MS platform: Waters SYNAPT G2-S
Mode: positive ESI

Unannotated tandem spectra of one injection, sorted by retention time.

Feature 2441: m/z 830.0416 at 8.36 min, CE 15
MAJOR, >20%: 827.6722 826.4270 822.1779 820.9874 817.7105 816.4857 805.0102 804.3590 803.7581 800.4843 789.8475 774.1099 762.4657 752.9426 751.8665 747.5363 742.8081 737.0231 732.2332 725.6713 721.0862 708.4707 705.5824 675.6504 663.5440 655.3644 643.7019 643.6067 635.6445 630.3168 479.7342 159.0912 129.1023 120.0810 86.0965 84.0800

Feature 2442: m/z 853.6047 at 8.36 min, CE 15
MAJOR, >20%: 850.4423 850.3223 849.9489 849.2729 848.5507 847.3674 846.9695 845.0347 839.8832 836.6530 836.3149 830.8304 830.2759 821.5657 820.8615 818.9762 818.5346 818.3630 812.2975 810.6661 807.1820 797.0815 791.4977 781.6438 780.0421 774.9475 725.6082 718.1957 686.7395 679.8017 183.1488 136.0762 129.1014 120.0805 110.0689 86.0961

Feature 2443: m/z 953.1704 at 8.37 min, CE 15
MAJOR, >20%: 950.8161 944.7175 941.6612 937.0862 934.6588 932.3630 932.3165 929.2348 922.4541 920.6395 910.8973 909.3611 897.6213 878.0031 876.6084 876.0626 873.6685 861.5186 859.3240 858.3257 854.5538 851.6254 833.8565 811.9288 809.0894 808.7849 804.3344 791.5485 715.3127 136.0753 129.1020 120.0809

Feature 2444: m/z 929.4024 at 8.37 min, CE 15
MAJOR, >20%: 927.5005 925.2395 921.3012 920.9951 915.9277 914.9811 914.5364 914.4065 911.5109 897.2611 889.9698 889.8495 888.0082 877.6141 875.5201 875.3456 873.5302 872.6263 859.6364 858.8132 837.3434 835.8339 819.9272 813.3070 801.9993 800.1945 789.7783 787.3444 780.7751 749.5686 748.4679 724.0058 684.9474 136.0760 129.1017 120.0804

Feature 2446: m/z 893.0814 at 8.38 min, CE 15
MAJOR, >20%: 891.4598 890.1838 888.9767 888.9108 887.3264 872.6744 870.4135 869.4589 862.1584 858.8904 856.2245 848.5895 842.4299 837.3064 800.6320 799.2042 796.6103 775.5170 760.5407 754.1518 741.1071 127.8550 121.0438 88.9320 86.8940 86.0963 84.0813 82.0989 79.9454 69.9965 68.0125 66.0151 63.9017 57.0841 52.9731 50.0451

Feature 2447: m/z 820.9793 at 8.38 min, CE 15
MAJOR, >20%: 819.1422 816.7481 814.7755 814.4255 813.4722 809.8143 807.2972 801.7578 800.4165 794.8920 794.5644 793.4835 791.6608 791.5071 787.4759 783.6987 775.9459 773.4036 770.0126 766.0651 762.3957 762.0596 755.2324 752.4136 710.1646 703.5952 646.0905 643.0218 636.5032 425.7250 136.0755 129.1026 120.0796 110.0711 86.0957 84.0452

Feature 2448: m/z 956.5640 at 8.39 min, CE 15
MAJOR, >20%: 956.5520 955.0214 954.7522 954.5991 954.1646 953.2262 952.6083 952.2029 945.0723 939.7445 936.3736 934.0205 932.1938 923.0180 915.0044 914.4056 913.3835 913.0172 893.4560 888.3290 885.3694 884.9955 883.8127 874.2255 862.3240 860.1790 856.7567 851.3142 839.7991 792.3307 787.7775 739.3004 718.3756 129.1014 102.9202

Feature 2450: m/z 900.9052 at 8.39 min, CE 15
MAJOR, >20%: 897.9682 897.8165 897.6411 897.0770 896.3627 894.0583 893.0493 890.5801 889.4774 888.0669 885.6543 881.5982 878.2139 877.9631 875.0225 858.7363 850.7676 847.5775 846.7960 845.5841 845.3041 841.4902 814.1590 794.2185 786.6289 774.1386 763.0623 754.7296 747.6422 738.6642 672.6499 283.3163 159.0905 136.0740 129.1028 84.0442

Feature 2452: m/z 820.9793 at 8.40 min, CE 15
MAJOR, >20%: 818.6768 818.5698 814.3952 812.7601 812.4864 802.7238 799.1484 798.3398 797.5491 792.3168 791.8942 788.4664 777.9926 767.1828 765.8373 762.1544 761.7107 761.4573 756.3768 751.9700 750.9331 750.4125 745.1589 736.0290 730.7911 724.1841 686.0787 686.0445 673.8546 136.0754 129.1021 120.0834 120.0800 86.0960 84.0816 70.0655

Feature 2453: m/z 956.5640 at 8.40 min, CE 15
MAJOR, >20%: 954.5005 953.9955 953.4979 951.2756 949.6400 948.7773 943.7539 943.4204 938.3377 935.1984 933.6124 932.2861 923.9645 918.5438 903.0045 890.3691 882.0977 881.1483 868.4037 866.9744 854.0858 846.4938 845.1658 844.6659 828.8716 819.9885 816.8203 799.1791 790.0546 773.5953 766.6528 757.8360 750.2007 655.5691 129.1023 120.0804

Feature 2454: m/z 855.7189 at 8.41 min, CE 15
MAJOR, >20%: 852.6522 851.4316 850.3749 847.3190 843.8721 843.7097 840.9760 832.0093 830.4340 829.9682 828.2602 828.0731 825.5576 825.0007 815.6833 813.1948 805.4144 801.4235 798.5340 774.0901 771.5317 753.7151 746.9756 740.9949 732.0814 729.5330 699.4317 653.3494 643.1973 641.5893 136.0752 129.1025 120.0816 110.0726 86.0954 70.0643

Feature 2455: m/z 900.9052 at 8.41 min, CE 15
MAJOR, >20%: 899.2989 895.7747 895.4532 887.8895 882.1627 880.5663 878.9976 876.4076 868.2830 862.8015 851.0681 847.3628 832.7461 828.4504 820.5627 819.8832 818.7911 818.2766 817.2335 814.7853 812.7056 807.9391 801.5628 796.8514 766.5059 765.8561 760.8790 733.4764 732.8278 703.3083 668.7034 630.3364 120.0815 86.0967 84.0807 70.0649

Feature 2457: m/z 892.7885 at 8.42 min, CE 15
MAJOR, >20%: 890.4772 882.7708 882.4003 880.4172 879.1884 872.8456 870.4921 865.8170 865.1063 860.2648 824.7648 824.4300 820.1564 799.8500 799.5865 799.3636 790.8474 777.8016 689.6722 257.7910 151.9849 145.9723 132.8629 132.0008 129.1023 128.0073 114.9745 111.0236 100.1272 86.0965 84.0803 81.0598 73.0020 71.8860 70.9631 57.9993

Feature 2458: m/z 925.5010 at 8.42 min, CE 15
MAJOR, >20%: 923.8992 922.7097 921.9825 920.4150 920.2457 920.1416 918.4393 911.4976 905.2045 902.8150 900.6425 900.2748 893.9339 890.0283 881.4874 881.1768 879.8774 878.1422 877.6763 873.2723 861.2156 853.5025 851.1194 847.9542 832.9176 830.2705 828.5078 807.1320 805.8756 802.4234 776.5053 767.8860 731.3478 712.3562 129.1017 120.0806

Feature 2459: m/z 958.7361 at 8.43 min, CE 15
MAJOR, >20%: 957.2058 956.4881 956.1504 954.3683 953.5901 953.4080 952.6961 949.9573 949.2032 946.0370 944.1577 943.0755 931.5010 927.4922 923.6926 916.8652 915.0972 912.2568 899.2214 896.2465 893.6470 877.9351 874.5743 869.7880 860.9410 860.2119 846.1493 828.4955 820.5607 806.0016 785.3316 763.2042 754.1848 129.1025 120.0804 86.0965

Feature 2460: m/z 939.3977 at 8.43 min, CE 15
MAJOR, >20%: 933.2482 931.2267 931.0540 931.0278 929.4008 929.3382 928.2061 926.4980 926.4376 920.6047 917.0521 902.4603 898.1240 890.0971 889.0906 879.2538 860.4531 855.7289 855.5243 852.9245 839.3688 838.0693 829.4616 828.5482 827.8286 825.7021 821.9532 821.8217 804.0640 788.6854 782.7430 782.3009 775.8058 136.0757 129.1011 114.9353

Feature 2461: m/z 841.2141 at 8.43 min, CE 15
MAJOR, >20%: 839.6913 839.3828 839.3195 839.1550 837.5894 835.6463 834.0240 833.7881 830.8256 828.2047 827.0114 826.6866 824.9926 824.4905 820.0105 816.8197 813.5071 802.4040 797.6573 786.2114 784.4432 784.1744 772.9962 772.9344 766.0114 759.0347 754.4004 743.6316 691.0651 342.1283 226.1162 136.0752 129.1014 120.0804 86.0963 84.0812

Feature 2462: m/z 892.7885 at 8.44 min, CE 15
MAJOR, >20%: 891.2753 889.8657 889.5916 886.8292 885.1523 883.7646 882.5330 881.2866 881.1818 880.8129 878.6161 875.3703 873.9661 871.6690 868.1035 867.6022 867.3151 862.4668 857.8720 852.6293 843.7548 840.2251 824.9973 817.5942 813.4517 808.4371 798.9907 795.7806 790.1838 789.9040 754.7809 711.1522 129.1016 120.0807 86.0964 84.0813

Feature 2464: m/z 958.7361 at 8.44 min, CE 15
MAJOR, >20%: 957.1964 956.4083 955.9010 955.5009 955.3255 955.0886 954.5476 953.3098 952.7659 950.8807 947.0999 946.2865 944.6686 942.0831 934.7391 933.2986 923.4234 902.7254 872.2601 865.8875 858.6919 849.2147 830.7805 829.4340 826.9711 823.2445 821.7998 814.4323 811.7307 811.4877 808.9943 804.4832 792.0403 754.0870 728.1493 120.0811

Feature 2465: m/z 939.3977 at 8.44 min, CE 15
MAJOR, >20%: 936.0020 932.2209 931.0741 926.1829 925.8765 925.4580 923.3682 916.5591 915.6594 902.4720 898.5204 898.3867 886.8701 886.2612 881.3730 870.3240 868.4645 867.8929 864.8726 859.1149 858.3909 851.6431 841.8732 838.7817 833.6118 832.7699 832.3657 819.7477 807.0359 797.2194 767.3731 764.8565 659.3992 626.3331 207.2486 129.1007

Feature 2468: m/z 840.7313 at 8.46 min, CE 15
MAJOR, >20%: 837.9507 833.5067 833.4473 829.1373 821.8359 807.9894 806.6848 794.3118 787.0854 760.0797 755.1718 742.6597 728.7764 726.7241 717.4271 407.6629 159.0898 154.1875 151.9363 143.8783 129.1026 120.0809 119.9713 100.8600 98.0745 93.0941 89.9733 87.8938 86.0963 81.9692 68.0516 66.0752 61.9857 54.9850 52.0693 52.0529

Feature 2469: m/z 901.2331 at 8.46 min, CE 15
MAJOR, >20%: 901.2434 899.6505 899.5770 897.6855 895.8811 892.8243 884.8310 884.5717 883.3835 882.6129 881.3088 880.8781 879.5739 878.9208 868.3450 861.8984 857.7377 855.9847 853.2114 841.4907 840.9540 837.0189 826.8997 810.7626 800.9122 777.6837 777.5300 771.4534 763.6815 712.4435 702.2828 190.1824 136.0759 129.1027 120.0816 86.0964

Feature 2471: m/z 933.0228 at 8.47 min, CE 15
MAJOR, >20%: 933.0323 931.3719 929.3749 927.9553 926.7835 925.7440 920.2980 919.5018 913.5111 906.8613 906.7325 906.5591 903.7762 903.0405 899.0287 896.9981 891.1605 888.0712 876.5891 876.1664 874.5618 873.2853 867.5187 859.6011 846.3452 840.7610 828.8057 809.4105 809.3755 785.0885 776.2088 774.5525 751.4948 86.0962 84.0805 70.0654

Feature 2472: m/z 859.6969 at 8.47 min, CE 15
MAJOR, >20%: 856.6628 852.7037 849.3795 848.5706 846.1769 843.9053 840.3532 840.1490 833.4224 822.8992 822.4908 819.9659 817.5665 812.2880 810.9431 796.8846 796.4205 789.2038 784.3336 782.4236 780.0843 779.6250 770.5013 763.4975 757.7156 751.6992 739.6158 715.5865 695.8513 577.5452 169.8297 129.1020 120.0814 86.0960 84.0808 84.0431

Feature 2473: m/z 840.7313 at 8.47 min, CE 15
MAJOR, >20%: 839.2141 839.1529 839.1107 838.6898 837.1096 836.5776 835.5562 828.8811 824.4949 807.8777 805.4628 805.0444 799.6668 798.5800 795.1924 791.6214 786.1647 773.9076 770.4363 770.3433 767.7023 760.9025 748.7968 741.2164 739.1513 727.9372 717.4285 706.0271 674.5917 136.0749 129.1021 120.0817 110.0710 86.0965 84.0809 84.0437

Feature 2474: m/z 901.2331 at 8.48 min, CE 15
MAJOR, >20%: 895.8841 893.9780 889.2031 885.1945 885.1188 884.5471 879.0364 875.2654 871.3246 871.0453 869.0920 863.6728 862.6694 861.9057 861.0938 858.4892 839.1440 838.8679 837.5317 833.8256 831.3574 804.4618 804.4108 802.9849 802.0463 801.1484 780.9265 777.0161 760.7693 758.2822 728.9402 136.0771 120.0820 110.0711 86.0958 70.0654

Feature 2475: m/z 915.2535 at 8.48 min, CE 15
MAJOR, >20%: 915.2446 913.7159 907.1817 904.7749 904.4049 903.5935 902.1846 899.0560 898.9904 898.6895 896.8986 896.0696 894.9843 893.7952 889.9807 888.3015 887.7841 881.7148 874.2026 859.6697 844.4999 829.9014 827.5016 823.8529 822.2626 820.9196 799.7880 789.0353 785.0568 784.5619 754.1472 700.4562 689.8049 120.0803 86.0963 84.0803

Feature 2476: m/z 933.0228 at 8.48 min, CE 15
MAJOR, >20%: 926.8815 925.6348 925.3447 923.0643 922.4244 914.7154 913.8815 911.6102 905.1111 901.6570 898.8853 888.1734 887.1530 886.0803 885.8471 885.7274 884.1958 878.2728 876.3712 871.2034 868.4346 863.1080 857.2952 852.3119 846.8467 844.5959 838.3026 837.0895 830.7175 809.0108 768.4695 759.5264 734.0804 720.9085 136.0756 120.0801

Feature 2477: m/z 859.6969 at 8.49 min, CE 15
MAJOR, >20%: 857.5978 856.6217 854.2839 852.7202 851.3995 845.8775 844.8714 842.0693 835.3895 833.2676 827.5452 822.1976 820.9821 819.7427 804.0576 795.3293 791.5016 787.3953 787.2089 784.8724 780.2687 780.1037 773.5493 759.5759 740.6870 721.9332 717.9477 710.2811 689.8082 661.7408 631.0107 136.0765 129.1030 120.0820 86.0968 84.0810

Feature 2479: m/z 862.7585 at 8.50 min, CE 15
MAJOR, >20%: 856.8226 856.7778 854.1057 850.6091 849.2839 842.6660 840.0292 837.1250 836.9429 829.3264 828.1241 817.4854 817.2789 812.6805 801.5598 798.0716 796.1791 787.6423 751.3010 750.5417 738.7493 737.9990 332.8788 243.9994 150.1100 130.9474 129.1026 113.0286 101.0188 86.0965 67.0465 67.0287 66.8988 59.0221 54.0497 53.0086

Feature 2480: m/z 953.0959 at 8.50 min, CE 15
MAJOR, >20%: 951.5323 951.3059 950.3680 949.4370 949.0901 942.7110 942.5653 941.6613 932.3082 926.1528 926.0752 925.6378 920.8888 920.4937 919.9142 919.3518 911.1976 910.5082 907.1785 903.2210 901.8613 891.9306 883.0811 881.4165 868.8168 836.9471 824.1319 796.2163 721.2269 703.6862 106.8811 86.0968

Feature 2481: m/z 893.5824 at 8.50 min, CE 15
MAJOR, >20%: 891.3683 891.2479 891.2216 890.9107 887.8686 887.3340 882.8978 882.7524 882.5176 882.0178 879.2699 879.0176 877.7123 875.9504 874.5050 863.5864 856.7009 849.1910 842.4028 830.1410 825.2557 824.4927 824.0224 819.8115 812.4629 807.6523 802.5281 794.6826 788.6979 753.8348 751.9172 261.3081 136.0768 129.1021 120.0801 86.0969

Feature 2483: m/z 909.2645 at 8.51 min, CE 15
MAJOR, >20%: 907.5691 907.1874 902.5821 902.5524 897.3528 892.6896 885.9709 882.6821 881.4423 877.3187 873.6599 873.1626 868.5059 861.3461 856.5421 855.1999 854.8436 852.9142 847.7858 842.0063 834.7161 832.0474 829.1587 821.3117 820.8348 820.2438 805.1514 792.4075 785.9136 757.2350 725.6931 707.2245 684.8995 136.0746 129.1021 120.0804

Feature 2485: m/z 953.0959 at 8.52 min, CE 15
MAJOR, >20%: 951.1111 951.0297 950.5703 950.1317 949.8546 949.5775 949.0803 944.0502 941.7485 941.6887 939.5380 937.4655 936.7198 935.6749 933.1463 933.0559 932.0013 921.7410 903.3000 901.0613 893.4451 885.4487 877.7722 865.1683 851.7925 848.9655 808.8791 797.8499 772.7076 733.6773 129.1005 120.0809 86.0972

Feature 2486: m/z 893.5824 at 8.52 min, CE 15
MAJOR, >20%: 891.6031 891.4961 889.7545 889.5920 889.2199 888.6918 887.9704 887.9473 887.7021 887.0119 886.6658 882.1767 872.8225 871.4212 870.7546 867.1089 860.7701 860.6177 858.7359 851.7236 849.6535 845.2084 844.4016 837.8295 830.9721 815.3947 805.5588 791.5168 788.4022 781.9283 766.3168 703.7838 136.0765 129.1024 110.0703 86.0963

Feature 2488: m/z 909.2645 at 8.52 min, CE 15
MAJOR, >20%: 907.2985 906.2068 901.4025 895.9814 891.7936 890.2599 889.8254 888.1715 887.1786 882.5327 877.3418 870.7991 869.2662 866.4459 866.1558 860.1966 856.5864 855.8606 850.9724 845.7228 839.9664 832.5173 829.1597 818.7625 810.9552 810.7439 805.9431 793.5729 783.0892 774.3390 773.3971 731.0226 660.7551 585.4207 120.0798 86.0961

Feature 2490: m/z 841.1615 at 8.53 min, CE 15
MAJOR, >20%: 838.1876 837.3073 826.8848 824.6193 818.0218 807.5889 803.4309 790.2024 788.9185 780.9401 772.2839 762.6821 759.5994 754.9756 741.7576 722.2484 716.1270 699.2274 583.8353 444.8366 300.1002 255.9079 224.2779 162.1089 129.1025 124.1328 90.8671 87.9116 86.0960 84.0799 84.0712 74.9895 59.0577 59.0136 58.0741 54.9753

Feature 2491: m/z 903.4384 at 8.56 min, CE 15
MAJOR, >20%: 900.8851 900.6143 898.7805 891.3838 889.0853 884.2571 883.2727 877.5861 875.5662 873.5436 871.4361 866.2655 865.8476 864.3207 862.3520 858.9500 856.6785 851.8076 849.1688 848.7484 840.9081 839.5536 839.4780 830.3203 821.8569 816.2358 814.6938 803.3583 801.5244 794.1638 792.0842 763.5985 763.4849 136.0764 120.0808 86.0965

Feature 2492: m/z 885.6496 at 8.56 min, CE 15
MAJOR, >20%: 881.5986 874.3416 871.8379 871.5550 871.0396 868.5831 862.2307 860.9089 859.7935 859.1846 856.7909 847.5310 846.6417 837.5496 830.7610 828.2681 824.8760 819.3231 817.9302 813.5522 807.8165 807.0162 800.4915 794.4093 790.7010 780.0646 755.6189 753.9538 750.5740 740.6195 730.9911 718.3478 708.5854 136.0740 120.0804 86.0966

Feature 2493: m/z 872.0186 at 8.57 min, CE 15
MAJOR, >20%: 869.1486 866.6864 865.8608 865.4731 863.1869 862.4926 859.7103 851.6927 846.1271 843.4432 842.9310 840.0857 819.7703 817.4744 816.6761 804.9829 797.6831 791.3063 789.5414 787.3894 785.0439 784.8682 784.4186 784.0762 778.7525 775.8713 774.6178 763.9238 715.0949 677.6477 169.1324 136.0755 129.1017 120.0814 86.0960 84.0802
